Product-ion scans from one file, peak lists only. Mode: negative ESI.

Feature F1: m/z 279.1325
strong (>30%): 59.011 105.016 128.069
medium (5-30%): 44.997 61.985 75.006 154.919 178.979 219.174

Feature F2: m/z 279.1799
strong (>30%): 59.010 81.950 279.181
medium (5-30%): 61.983 73.029 79.951 82.961 219.175 260.924
weak (<5%): 71.006 80.957 96.956 104.993 171.139

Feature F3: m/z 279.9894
strong (>30%): 96.966
medium (5-30%): 78.952 184.000

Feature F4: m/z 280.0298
strong (>30%): 195.049
medium (5-30%): 41.996 61.986 124.048 137.019 152.045 173.031 180.027 190.026
weak (<5%): 59.010 123.001 147.028

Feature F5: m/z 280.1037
strong (>30%): 59.011
medium (5-30%): 89.022 100.037 101.022 119.032
weak (<5%): 58.026 83.010

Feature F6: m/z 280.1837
strong (>30%): 61.984
medium (5-30%): 59.010 81.951 96.957 280.182

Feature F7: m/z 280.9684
strong (>30%): 59.010 180.949
medium (5-30%): 68.991 101.028 112.982 165.073 202.921

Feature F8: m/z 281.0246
strong (>30%): 59.011 68.992 124.004
medium (5-30%): 61.984 79.956 112.980 162.040 198.953 218.027
weak (<5%): 41.997 72.006 74.022 119.033 200.963

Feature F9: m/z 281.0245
strong (>30%): 61.986 110.031 153.039
medium (5-30%): 41.996 59.011 64.948 68.993 134.042 135.046 147.037 165.055
weak (<5%): 99.006 126.026 126.968

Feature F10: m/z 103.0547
strong (>30%): 40.999 45.994 59.009

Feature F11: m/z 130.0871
strong (>30%): 88.037
medium (5-30%): 41.996 44.995 58.026 66.032 82.064 130.084
weak (<5%): 41.000 59.013 84.079

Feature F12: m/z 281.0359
strong (>30%): 41.995 110.025 111.016 164.067
medium (5-30%): 59.012 61.986 66.033 68.993 82.027 97.034 135.030 152.038 200.054 243.056
